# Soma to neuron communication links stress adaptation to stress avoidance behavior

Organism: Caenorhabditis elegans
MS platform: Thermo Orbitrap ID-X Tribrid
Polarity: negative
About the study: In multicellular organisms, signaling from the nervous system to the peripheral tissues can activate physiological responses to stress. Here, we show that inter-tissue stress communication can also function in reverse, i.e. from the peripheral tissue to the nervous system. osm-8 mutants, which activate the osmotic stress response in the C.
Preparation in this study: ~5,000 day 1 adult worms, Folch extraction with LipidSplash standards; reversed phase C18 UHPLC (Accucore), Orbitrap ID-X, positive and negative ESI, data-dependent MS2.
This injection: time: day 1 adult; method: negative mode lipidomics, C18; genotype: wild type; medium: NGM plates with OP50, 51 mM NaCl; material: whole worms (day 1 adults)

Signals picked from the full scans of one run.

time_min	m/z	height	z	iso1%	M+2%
16.28	493.2288	9.8e4	-	-	-
16.28	840.5728	9.4e4	-	-	-
16.28	334.1588	6.1e4	-	-	-
16.28	349.1865	5.2e4	-	-	-
16.30	768.5903	1.6e5	-	-	-
16.30	975.6981	1.5e5	1	62	-
16.30	949.6847	1.2e5	1	44	-
16.30	391.2334	5.1e4	-	-	-
16.33	766.5746	3.2e5	1	43	-
16.33	680.5830	1.8e5	-	-	-
16.33	848.6372	1.5e5	1	47	-
16.33	353.1966	8.5e4	-	-	-
16.33	620.5619	7.5e4	-	-	-
16.33	431.2646	6.8e4	-	-	-
16.33	595.5418	6.3e4	-	-	-
16.33	411.2021	5.6e4	-	-	-
16.35	1486.1578	5.0e5	1	102	-
16.35	491.4078	4.3e5	1	26	-
16.35	842.6260	2.1e5	-	-	-
16.35	626.5726	1.8e5	-	-	-
16.35	429.1763	7.3e4	-	-	-
16.35	423.3840	6.8e4	-	-	-
16.35	487.2908	6.5e4	-	-	-
16.35	499.3273	6.3e4	-	-	-
16.35	272.1220	6.0e4	-	-	-
16.35	545.2601	5.8e4	-	-	-
16.35	457.3168	5.7e4	-	-	-
16.35	561.2914	5.7e4	-	-	-
16.35	367.2486	5.5e4	-	-	-
16.35	330.1638	5.5e4	-	-	-
16.35	397.2228	5.4e4	-	-	-
16.35	427.2697	5.1e4	-	-	-
16.38	1460.1426	4.6e5	-	-	-
16.38	1462.1495	1.9e5	-	-	-
16.38	288.9979	1.6e5	-	-	-
16.38	311.1863	1.3e5	-	-	-
16.38	292.1917	9.2e4	-	-	-
16.38	455.3375	8.2e4	-	-	-
16.38	465.2339	7.1e4	-	-	-
16.38	383.2071	6.3e4	-	-	-
16.38	429.2853	6.0e4	-	-	-
16.38	295.1186	5.7e4	-	-	-
16.38	462.2424	5.7e4	-	-	-
16.38	519.3172	5.5e4	-	-	-
16.38	395.3163	5.4e4	-	-	-
16.38	466.3101	5.2e4	-	-	-
16.41	759.6011	3.5e5	1	53	-
16.41	942.6403	1.3e5	-	-	-
16.41	297.1707	7.7e4	-	-	-
16.43	798.5622	5.4e5	1	47	-
16.43	311.2954	7.8e4	-	-	-
16.43	314.0098	5.5e4	-	-	-
16.43	563.3072	5.1e4	-	-	-
16.46	845.6743	4.2e5	-	-	-
16.46	585.5099	3.4e5	-	-	-
16.46	727.5513	1.2e5	-	-	-
16.46	847.6809	6.9e4	-	-	-
16.46	507.2444	6.1e4	-	-	-
16.48	689.5356	2.3e5	1	48	-
16.48	694.5985	1.3e5	-	-	-
16.48	365.2672	8.9e4	-	-	-
16.48	451.2181	5.9e4	-	-	-
16.51	828.6559	4.0e5	1	49	-
16.51	656.5835	2.1e5	-	-	-
16.53	641.5470	3.7e5	1	46	-
16.53	750.5860	2.4e5	1	46	-
16.53	1472.1413	2.2e5	1	63	-
16.53	672.6057	1.4e5	-	-	-
16.53	733.5573	1.1e5	-	-	-
16.53	578.5503	1.1e5	-	-	-
16.53	463.3277	5.5e4	-	-	-
16.56	654.5677	3.5e5	-	-	-
16.56	313.0784	3.2e5	-	-	-
16.56	1488.1365	2.5e5	1	106	-
16.56	705.5627	2.1e5	-	-	-
16.56	859.6687	2.1e5	-	-	-
16.56	692.5946	1.2e5	-	-	-
16.56	758.5233	1.0e5	-	-	-
16.56	289.0928	8.2e4	-	-	-
16.56	485.2753	5.5e4	-	-	-
16.58	702.5428	4.2e5	-	-	-
16.58	754.6186	3.9e5	1	45	-
16.58	655.5717	2.4e5	-	-	-
16.58	768.6340	2.0e5	1	26	-
16.58	726.5892	1.8e5	-	-	-
16.58	696.5777	1.5e5	-	-	-
16.58	684.5772	1.4e5	-	-	-
16.58	848.6369	1.2e5	-	-	-
16.58	740.6038	1.2e5	-	-	-
16.58	712.5728	1.1e5	-	-	-
16.58	698.5928	1.0e5	-	-	-
16.58	485.2390	9.6e4	-	-	-
16.61	768.5914	5.4e5	1	73	-
16.61	728.6145	3.0e5	-	-	-
16.61	1480.1080	2.3e5	1	109	50
16.61	844.6466	1.9e5	-	-	-
16.61	627.5206	1.6e5	-	-	-
16.61	697.5726	1.5e5	-	-	-
16.61	346.2596	1.2e5	-	-	-
16.61	475.2182	1.1e5	-	-	-
16.61	738.5883	9.6e4	-	-	-
16.61	432.9532	9.6e4	-	-	-
16.61	355.2123	8.1e4	-	-	-
16.63	741.6237	1.5e5	-	-	-
16.63	375.2385	9.8e4	-	-	-
16.63	457.2075	9.4e4	-	-	-
16.63	455.2283	5.7e4	-	-	-
16.63	388.2054	5.4e4	-	-	-
16.66	709.5983	4.5e5	-	-	-
16.66	791.5542	2.3e5	1	48	-
16.66	772.6301	1.0e5	-	-	-
16.66	419.2646	9.0e4	-	-	-
16.66	418.2161	7.7e4	-	-	-
16.66	549.2915	7.4e4	-	-	-
16.68	927.6774	3.2e5	1	46	-
16.68	814.6406	2.8e5	1	45	-
16.68	686.5937	2.2e5	-	-	-
16.68	716.6045	2.1e5	-	-	-
16.68	732.5995	1.9e5	-	-	-
16.68	670.5623	1.4e5	-	-	-
16.68	770.6152	1.2e5	-	-	-
16.68	487.2183	7.7e4	-	-	-
16.68	274.1376	7.2e4	-	-	-
16.68	316.1481	6.2e4	-	-	-
16.68	595.5418	5.7e4	-	-	-
16.68	390.1848	5.7e4	-	-	-
16.68	447.1868	5.6e4	-	-	-
16.71	664.5884	4.5e5	1	45	-
16.71	743.6400	3.6e5	1	53	-
16.71	639.5204	2.8e5	1	52	-
16.71	890.6923	2.8e5	-	-	-
16.71	900.6689	1.3e5	-	-	-
16.71	746.5699	1.0e5	-	-	-
16.71	349.1501	9.7e4	-	-	-
16.71	770.5696	7.0e4	-	-	-
16.71	346.1584	6.8e4	-	-	-
16.71	367.2850	6.8e4	-	-	-
16.71	383.2073	6.5e4	-	-	-
16.71	301.0928	6.2e4	-	-	-
16.71	507.2808	6.0e4	-	-	-
16.71	335.1710	5.8e4	-	-	-
16.71	831.6579	5.7e4	-	-	-
16.71	383.2436	5.7e4	-	-	-
16.74	878.7000	5.3e5	1	31	-
16.74	840.5724	2.0e5	-	-	-
16.74	626.5474	1.7e5	-	-	-
16.74	668.5107	1.1e5	-	-	-
16.74	389.2177	9.5e4	-	-	-
16.74	727.5513	8.7e4	-	-	-
16.74	297.2070	6.9e4	-	-	-
16.74	437.2389	5.5e4	-	-	-
16.76	820.5334	1.9e5	1	40	-
16.76	694.5990	1.3e5	-	-	-
16.76	727.5723	1.3e5	-	-	-
16.76	836.5784	9.4e4	-	-	-
16.76	255.1600	8.3e4	-	-	-
16.76	295.1186	7.0e4	-	-	-
16.76	397.2591	6.8e4	-	-	-
16.76	309.1706	6.6e4	-	-	-
16.76	455.2647	5.7e4	-	-	-
16.79	861.6411	4.7e5	1	43	-
16.79	1490.1530	3.4e5	1	102	45
16.79	1486.1563	3.0e5	1	57	-
16.79	940.6694	1.3e5	-	-	-
16.79	310.2023	1.0e5	-	-	-
16.79	369.2279	7.4e4	-	-	-
16.79	501.2702	7.1e4	-	-	-
16.79	421.2439	5.7e4	-	-	-
16.79	474.2860	5.5e4	-	-	-
16.81	608.5618	5.0e5	-	-	-
16.81	704.5587	4.9e5	1	40	-
16.81	703.5517	4.1e5	-	-	-
16.81	671.5576	4.0e5	-	-	-
16.81	731.5358	2.6e5	-	-	-
16.81	834.6218	2.5e5	-	-	-
16.81	773.6158	1.4e5	-	-	-
16.81	793.5705	1.3e5	-	-	-
16.81	1484.1395	1.1e5	1	114	-
16.81	575.3435	9.3e4	-	-	-
16.81	347.2072	7.3e4	-	-	-
16.81	413.3269	7.2e4	-	-	-
16.81	257.1756	6.9e4	-	-	-
16.81	499.2545	5.5e4	-	-	-
16.81	605.3176	5.5e4	-	-	-
16.81	473.2024	5.5e4	-	-	-
16.81	466.3100	5.1e4	-	-	-
16.84	848.6376	3.2e5	1	58	-
16.84	1461.1452	1.3e5	-	-	-
16.84	726.6247	1.2e5	-	-	-
16.84	794.5741	1.1e5	-	-	-
16.84	353.1965	9.0e4	-	-	-
16.84	427.3061	7.5e4	-	-	-
16.84	591.3384	7.3e4	-	-	-
16.84	505.2287	6.8e4	-	-	-
16.84	369.2826	5.9e4	-	-	-
16.84	559.3121	5.9e4	-	-	-
16.84	589.3229	5.7e4	-	-	-
16.84	325.1292	5.2e4	-	-	-
16.84	376.1692	5.2e4	-	-	-
16.86	371.2800	9.2e4	-	-	-
16.86	462.2424	6.0e4	-	-	-
16.86	547.3120	5.9e4	-	-	-
16.86	431.2647	5.7e4	-	-	-
16.86	445.2803	5.4e4	-	-	-
16.86	515.3221	5.2e4	-	-	-
16.89	796.5851	4.1e5	1	45	-
16.89	957.6862	3.0e5	1	44	-
16.89	740.6404	2.2e5	-	-	-
16.89	878.6603	9.1e4	-	-	-
16.89	912.6680	8.7e4	-	-	-
16.89	391.1606	7.4e4	-	-	-
16.89	355.1394	6.5e4	-	-	-
16.89	273.1707	5.8e4	-	-	-
16.89	971.7177	5.5e4	-	-	-
16.89	483.3323	5.5e4	-	-	-
16.91	866.5884	1.5e5	-	-	-
16.91	311.1135	5.5e4	-	-	-
16.94	746.5700	4.6e5	1	49	-
16.94	972.6955	2.7e5	1	60	-
16.94	893.6672	2.5e5	-	-	-
16.94	782.6063	1.7e5	-	-	-
16.94	882.6578	1.6e5	1	56	-
16.94	801.6468	1.3e5	1	51	-
16.94	291.1448	8.3e4	-	-	-
16.94	561.2915	5.5e4	-	-	-
16.94	360.1741	5.4e4	-	-	-
16.96	828.6507	9.9e4	-	-	-
16.96	664.5884	8.8e4	-	-	-
16.96	375.2384	5.8e4	-	-	-
16.96	501.2340	5.6e4	-	-	-
16.99	822.6009	5.3e5	1	49	-
16.99	684.6032	2.1e5	-	-	-
16.99	798.5623	1.8e5	1	45	-
16.99	989.7123	8.6e4	-	-	-
17.01	838.5932	3.8e5	1	45	-
17.01	583.5669	3.0e5	-	-	-
17.01	655.5068	1.6e5	-	-	-
17.01	682.5262	1.3e5	1	33	-
17.01	613.5045	1.2e5	-	-	-
17.01	314.0098	5.5e4	-	-	-
17.04	757.6186	2.9e5	-	-	-
17.04	798.6007	1.7e5	1	50	-
17.04	846.6575	1.3e5	1	53	-
17.07	643.5629	1.3e5	-	-	-
17.07	995.7264	1.3e5	1	64	-
17.07	876.6599	7.4e4	-	-	-
17.07	337.2358	7.0e4	-	-	-
17.07	317.9766	5.4e4	-	-	-
17.09	365.2670	1.1e5	-	-	-
17.09	627.5202	9.1e4	-	-	-
17.09	678.6036	8.5e4	-	-	-
17.09	656.5103	7.9e4	-	-	-
17.09	389.2906	6.3e4	-	-	-
17.12	423.4204	4.9e5	-	-	-
17.12	670.5991	4.8e5	1	44	-
17.12	768.5902	2.2e5	1	43	-
17.12	741.5672	1.8e5	-	-	-
17.12	834.6007	1.4e5	-	-	-
17.14	708.6141	4.1e5	-	-	-
17.14	854.5879	3.7e5	-	-	-
17.14	746.5698	1.9e5	-	-	-
17.14	648.5925	1.2e5	-	-	-
17.17	1396.1701	4.3e5	1	103	45
17.17	847.6897	2.7e5	1	70	-
17.17	628.5435	2.4e5	-	-	-
17.17	638.5722	1.7e5	-	-	-
17.17	738.6243	1.3e5	-	-	-
17.17	295.2277	7.1e4	-	-	-
17.19	686.6211	4.4e5	-	-	-
17.19	878.8170	3.2e5	-	-	-
17.19	752.5496	2.9e5	-	-	-
17.19	900.6684	2.9e5	1	70	-
17.19	1343.1617	1.3e5	-	-	-
17.19	755.6230	1.3e5	-	-	-
17.22	772.5371	5.4e5	1	40	-
17.22	698.5934	4.8e5	1	39	-
17.22	782.6503	4.5e5	1	46	-
17.22	906.8479	4.4e5	1	86	21
17.22	714.5874	4.4e5	1	44	-
17.22	683.6341	4.1e5	-	-	-
17.22	599.5256	3.4e5	1	34	-
17.22	665.5829	3.1e5	-	-	-
17.22	711.5890	3.1e5	1	53	-
17.22	1282.1398	3.0e5	-	-	-
17.22	710.5926	2.4e5	-	-	-
17.22	1278.1803	2.2e5	-	-	-
17.22	838.6762	1.8e5	1	61	-
17.22	750.6241	1.6e5	-	-	-
17.22	762.5913	1.2e5	-	-	-
17.22	868.6873	1.2e5	-	-	-
17.22	824.6609	9.9e4	-	-	-
17.22	256.1997	9.2e4	-	-	-
17.22	784.6286	8.8e4	-	-	-
17.22	473.2746	8.2e4	-	-	-
17.22	501.3067	7.7e4	-	-	-
17.22	473.2020	6.6e4	-	-	-
17.24	796.6295	4.2e5	1	53	-
17.24	706.6096	2.6e5	1	52	-
17.24	705.5668	2.5e5	-	-	-
17.24	740.6042	2.5e5	1	29	-
17.24	780.6357	2.1e5	-	-	-
17.24	712.6090	2.1e5	1	72	-
17.24	780.5641	2.0e5	-	-	-
17.24	791.5368	1.8e5	1	40	-
17.24	862.6526	1.7e5	-	-	-
17.24	696.5768	1.7e5	-	-	-
17.24	313.0783	1.5e5	-	-	-
17.24	882.7024	1.4e5	-	-	-
17.24	752.6404	1.3e5	-	-	-
17.24	303.2328	1.2e5	-	-	-
17.24	811.6486	1.1e5	-	-	-
17.27	877.7001	1.9e5	-	-	-
17.29	822.6004	2.3e5	-	-	-
17.29	327.2176	8.7e4	-	-	-
17.29	363.1657	8.3e4	-	-	-
17.32	690.5803	4.0e5	-	-	-
17.32	814.5858	3.7e5	1	54	-
17.32	904.7080	3.2e5	1	54	-
17.32	513.4885	2.8e5	-	-	-
17.32	941.6924	2.6e5	-	-	-
17.32	776.6396	2.5e5	-	-	-
17.32	417.1763	8.5e4	-	-	-
17.32	519.2444	6.8e4	-	-	-
17.34	758.6142	4.9e5	1	46	16
17.34	768.5917	4.7e5	1	51	-
17.34	648.5928	1.8e5	1	41	-
17.34	892.7149	1.6e5	-	-	-
17.34	285.1343	1.4e5	-	-	-
17.34	731.5960	1.4e5	-	-	-
17.34	744.6346	1.1e5	-	-	-
17.34	419.1920	1.0e5	-	-	-
17.34	432.9532	6.8e4	-	-	-
17.34	369.1550	6.6e4	-	-	-
17.34	274.1376	6.4e4	-	-	-
17.34	545.2963	5.7e4	-	-	-
17.34	273.1707	5.6e4	-	-	-
17.34	383.2435	5.2e4	-	-	-
17.34	295.1185	5.2e4	-	-	-
17.37	666.6038	3.7e5	-	-	-
17.37	934.6977	3.4e5	1	60	-
17.37	752.5976	2.5e5	1	60	-
17.37	417.2127	2.3e5	-	-	-
17.37	473.2834	1.2e5	-	-	-
17.37	389.2177	1.2e5	-	-	-
17.37	343.2123	1.1e5	-	-	-
17.37	858.6659	1.0e5	-	-	-
17.37	449.2389	8.4e4	-	-	-
17.37	333.1918	7.9e4	-	-	-
17.37	457.2804	7.7e4	-	-	-
17.37	309.1706	7.5e4	-	-	-
17.37	461.2025	7.4e4	-	-	-
17.37	391.1606	6.7e4	-	-	-
17.37	387.2385	6.0e4	-	-	-
17.37	545.2600	5.8e4	-	-	-
17.37	401.2541	5.8e4	-	-	-
17.37	299.2227	5.6e4	-	-	-
17.37	529.2651	5.4e4	-	-	-
17.37	561.3278	5.1e4	-	-	-
17.40	680.5828	4.6e5	1	54	-
17.40	826.5935	4.1e5	-	-	-
17.40	415.2334	1.5e5	-	-	-
17.40	1000.7340	1.1e5	-	-	-
17.40	310.2023	1.0e5	-	-	-
17.40	503.2496	8.7e4	-	-	-
17.40	465.2339	7.6e4	-	-	-
17.40	451.2182	6.7e4	-	-	-
17.40	257.1756	6.0e4	-	-	-
17.40	485.2388	6.0e4	-	-	-
17.40	431.2648	5.9e4	-	-	-
17.40	367.2851	5.8e4	-	-	-
17.40	509.2601	5.7e4	-	-	-
17.40	507.2808	5.4e4	-	-	-
17.42	749.5871	4.4e5	1	55	-
17.42	343.1395	1.1e5	-	-	-
17.42	489.2701	1.1e5	-	-	-
17.42	401.1814	1.1e5	-	-	-
17.42	377.1814	1.1e5	-	-	-
17.42	355.1759	9.1e4	-	-	-
17.42	377.2178	8.7e4	-	-	-
17.42	373.1501	8.7e4	-	-	-
17.42	487.2546	8.3e4	-	-	-
17.42	347.1344	8.0e4	-	-	-
17.42	471.2233	7.1e4	-	-	-
17.42	359.1344	6.7e4	-	-	-
17.42	355.2122	6.6e4	-	-	-
17.42	347.2072	6.3e4	-	-	-
17.42	297.2070	6.1e4	-	-	-
17.42	335.1711	6.0e4	-	-	-
17.42	399.2748	5.9e4	-	-	-
17.42	332.1430	5.8e4	-	-	-
17.42	371.2799	5.7e4	-	-	-
17.42	325.2019	5.6e4	-	-	-
17.42	531.3172	5.6e4	-	-	-
17.42	334.1588	5.6e4	-	-	-
17.42	441.2856	5.5e4	-	-	-
17.42	403.1606	5.3e4	-	-	-
17.42	341.2694	5.3e4	-	-	-
17.42	429.1762	5.2e4	-	-	-
17.42	375.2385	5.1e4	-	-	-
17.45	971.7022	2.2e5	1	51	-
